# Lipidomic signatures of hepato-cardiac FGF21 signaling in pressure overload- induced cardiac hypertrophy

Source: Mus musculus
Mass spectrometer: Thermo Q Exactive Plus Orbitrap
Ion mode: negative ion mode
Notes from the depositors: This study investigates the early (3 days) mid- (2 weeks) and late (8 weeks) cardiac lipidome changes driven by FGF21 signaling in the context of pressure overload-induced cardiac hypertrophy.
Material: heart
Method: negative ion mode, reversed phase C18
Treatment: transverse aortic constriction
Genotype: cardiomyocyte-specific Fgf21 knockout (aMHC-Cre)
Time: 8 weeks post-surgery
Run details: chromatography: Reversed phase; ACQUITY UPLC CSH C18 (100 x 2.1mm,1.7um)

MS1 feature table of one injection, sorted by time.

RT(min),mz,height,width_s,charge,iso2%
15.31,353.0047,6.1e4,36,-,-
15.32,463.0228,8.5e4,77,-,-
15.32,615.0466,6.8e4,25,-,-
15.32,395.0155,6.0e4,89,-,-
15.32,549.0378,6.0e4,9,-,-
15.34,231.0047,7.8e4,118,-,-
15.35,216.8532,6.9e4,14,-,-
15.35,603.0290,6.5e4,5,-,-
15.35,467.0341,6.2e4,51,-,-
15.36,158.8918,2.3e5,4,-,-
15.36,351.0091,1.1e5,101,-,-
15.36,509.0244,6.1e4,60,-,-
15.37,208.8485,2.5e5,21,-,-
15.37,178.8554,1.7e5,10,-,-
15.37,543.0467,7.6e4,95,-,-
15.37,569.0244,6.2e4,91,-,-
15.41,245.8243,1.4e5,93,-,-
15.43,158.8918,2.1e5,4,-,-
15.44,176.0706,1.5e5,70,-,-
15.44,207.0768,7.0e4,81,-,-
15.45,862.6855,1.6e5,4,-,-
15.45,253.1194,1.6e5,78,-,-
15.45,582.5307,7.2e4,20,-,-
15.45,193.0973,6.2e4,75,-,-
15.45,379.2696,6.1e4,6,-,-
15.48,726.6466,8.2e4,12,-,-
15.50,199.8502,1.3e5,8,-,-
15.51,158.8919,2.5e5,5,-,-
15.54,589.0320,6.5e4,9,-,-
15.54,182.9865,6.3e4,11,-,-
15.57,1451.9965,4.3e5,7,1,36
15.57,1425.9825,9.5e4,7,1,-
15.60,158.8918,2.1e5,4,-,-
15.60,251.1400,1.1e5,77,-,-
15.60,230.9882,6.7e4,7,-,-
15.60,397.2273,6.6e4,15,-,-
15.60,159.9776,6.3e4,20,-,-
15.61,629.0253,6.1e4,40,-,-
15.62,1478.0128,1.4e5,8,1,61
15.65,397.0311,7.4e4,252,-,-
15.66,174.8273,8.3e4,11,-,-
15.67,176.8584,4.1e5,40,-,-
15.67,243.8241,3.0e5,77,-,-
15.67,163.8391,2.1e5,9,-,-
15.67,242.9058,2.0e5,10,-,-
15.67,242.8234,1.6e5,68,-,-
15.67,216.8479,1.2e5,15,-,-
15.67,155.8644,9.4e4,9,-,-
15.67,167.8334,7.8e4,16,-,-
15.67,185.9102,7.5e4,7,-,-
15.67,222.8736,7.0e4,10,-,-
15.67,234.8196,6.3e4,10,-,-
15.67,230.9880,6.1e4,6,-,-
15.69,334.8556,1.5e5,21,-,-
15.69,218.8752,1.3e5,10,-,-
15.69,335.8567,9.1e4,66,-,-
15.69,332.8559,8.1e4,82,-,-
15.72,248.8257,1.4e5,90,-,-
15.72,974.8196,1.1e5,3,-,-
15.72,611.0344,7.3e4,223,-,-
15.72,625.0502,6.8e4,195,-,-
15.74,186.1126,3.7e5,72,-,-
15.74,336.8563,2.0e5,75,-,-
15.74,207.1131,9.2e4,56,-,-
15.74,221.0926,7.6e4,58,-,-
15.74,245.0042,6.9e4,41,-,-
15.75,479.0339,7.9e4,311,-,-
15.75,249.1244,6.6e4,76,-,-
15.75,230.9879,6.4e4,10,-,-
15.75,709.6478,6.2e4,5,-,-
15.76,165.0658,7.6e4,85,-,-
15.76,206.9878,6.1e4,4,-,-
15.76,237.1242,6.0e4,45,-,-
15.77,214.0979,1.1e5,58,-,-
15.77,385.0313,6.2e4,70,-,-
15.80,293.1797,1.3e5,10,-,-
15.80,413.0260,6.5e4,57,-,-
15.81,158.8919,2.4e5,5,-,-
15.83,159.9776,6.3e4,16,-,-
15.83,308.9981,6.1e4,23,-,-
15.88,279.1716,2.1e5,74,-,-
15.88,173.1001,1.0e5,77,-,-
15.88,187.0966,8.1e4,4,-,-
15.88,286.1412,7.1e4,14,-,-
15.88,747.6176,6.2e4,4,-,-
15.88,189.0660,6.1e4,67,-,-
15.89,235.1085,1.6e5,64,-,-
15.89,332.9985,6.6e4,25,-,-
15.93,293.1796,1.3e5,7,-,-
15.93,238.9321,6.1e4,13,-,-
15.94,363.0093,6.7e4,9,-,-
15.94,401.0427,6.6e4,37,-,-
15.94,417.0175,6.5e4,94,-,-
15.94,509.0440,6.2e4,14,-,-
15.95,257.0051,7.6e4,42,-,-
15.95,551.0335,7.4e4,231,-,-
15.95,279.0064,6.6e4,48,-,-
15.95,541.0309,6.5e4,9,-,-
15.95,230.9880,6.4e4,7,-,-
15.95,445.0121,6.2e4,4,-,-
15.95,597.0559,6.1e4,86,-,-
15.96,403.0215,7.3e4,38,-,-
15.96,537.0180,6.9e4,21,-,-
15.96,463.0227,6.3e4,22,-,-
15.99,156.0654,1.4e5,76,-,-
15.99,201.8471,9.7e4,9,-,-
15.99,569.0244,6.1e4,103,-,-
16.02,195.8543,4.4e5,9,-,-
16.02,205.8770,4.4e5,14,-,-
16.02,246.8236,4.1e5,91,-,-
16.02,163.8391,4.0e5,6,-,-
16.02,201.8791,4.0e5,10,-,-
16.02,204.8781,4.0e5,9,-,-
16.02,165.8362,3.1e5,7,-,-
16.02,161.9124,3.1e5,9,-,-
16.02,173.8813,2.9e5,8,-,-
16.02,209.8798,2.5e5,12,-,-
16.02,199.8502,2.4e5,18,-,-
16.02,206.8784,2.4e5,8,-,-
16.02,203.8774,2.3e5,13,-,-
16.02,184.8576,1.9e5,12,-,-
16.02,181.8561,1.8e5,16,-,-
16.02,199.8481,1.8e5,6,-,-
16.02,218.8772,1.5e5,65,-,-
16.02,249.8918,1.5e5,9,-,-
16.02,189.8604,1.4e5,7,-,-
16.02,201.8582,1.4e5,11,-,-
16.02,194.8525,1.3e5,6,-,-
16.02,185.9102,1.3e5,5,-,-
16.02,330.8576,1.3e5,44,-,-
16.02,220.8724,1.2e5,11,-,-
16.02,167.8332,1.2e5,6,-,-
16.02,197.9055,1.1e5,12,-,-
16.02,233.8694,1.1e5,11,-,-
16.02,236.8685,1.0e5,9,-,-
16.02,382.1314,1.0e5,14,-,-
16.02,258.9008,1.0e5,13,-,-
16.02,247.8988,9.6e4,16,-,-
16.02,177.9075,9.2e4,14,-,-
16.02,237.8674,8.7e4,39,-,-
16.02,234.8196,8.2e4,10,-,-
16.02,222.8736,7.9e4,11,-,-
16.02,455.0144,7.8e4,163,-,-
16.02,224.8706,7.6e4,29,-,-
16.02,174.8278,7.3e4,12,-,-
16.02,225.9261,6.7e4,14,-,-
16.02,485.0248,6.6e4,103,-,-
16.02,212.9102,6.2e4,129,-,-
16.02,230.1030,6.2e4,65,-,-
16.02,274.9959,6.2e4,34,-,-
16.05,240.8250,2.2e5,91,-,-
16.05,483.0089,6.6e4,10,-,-
16.06,218.1293,1.1e5,119,-,-
16.06,220.1086,6.5e4,96,-,-
16.07,976.8354,1.2e5,3,1,-
16.07,217.0977,6.4e4,70,-,-
16.07,567.0284,6.1e4,62,-,-
16.09,221.1290,3.3e5,59,-,-
16.09,205.0975,7.9e4,61,-,-
16.09,234.1245,6.5e4,19,-,-
16.12,293.1797,1.4e5,14,-,-
16.12,338.8581,8.3e4,166,-,-
16.12,242.1761,6.1e4,50,-,-
16.12,286.1412,6.1e4,10,-,-
16.12,231.1136,6.0e4,11,-,-
16.13,158.8918,2.5e5,5,-,-
16.13,204.9886,1.1e5,80,-,-
16.13,537.0182,6.7e4,17,-,-
16.13,230.9878,6.6e4,10,-,-
16.13,495.0288,6.4e4,47,-,-
16.13,263.7724,6.1e4,31,-,-
16.15,601.0311,7.4e4,123,-,-
16.17,238.9321,7.9e4,12,-,-
16.17,517.0311,6.0e4,28,-,-
16.19,219.1133,1.9e5,283,-,-
16.20,265.1559,7.2e4,74,-,-
16.20,661.0320,6.0e4,17,-,-
16.22,190.0864,9.9e4,71,-,-
16.26,230.9879,6.2e4,9,-,-
16.27,223.1083,7.3e4,92,-,-
16.27,194.9878,7.1e4,59,-,-
16.27,431.0330,6.3e4,9,-,-
16.28,235.1449,1.0e5,92,-,-
16.28,399.0104,6.8e4,33,-,-
16.28,641.0451,6.0e4,61,-,-
16.30,174.8273,7.8e4,9,-,-
16.30,541.0311,6.7e4,13,-,-
16.30,575.0534,6.0e4,49,-,-
16.33,211.8493,2.7e5,152,-,-
16.33,155.8644,1.2e5,5,-,-
16.33,383.0154,1.2e5,12,-,-
16.33,152.8853,1.1e5,8,-,-
16.33,222.8736,9.2e4,7,-,-
16.33,191.8575,8.9e4,4,-,-
16.33,245.0042,7.7e4,39,-,-
16.34,180.8550,3.7e5,8,-,-
16.34,163.8391,3.6e5,5,-,-
16.34,214.8508,3.5e5,7,-,-
16.34,179.8560,3.2e5,8,-,-
16.34,165.8362,3.0e5,6,-,-
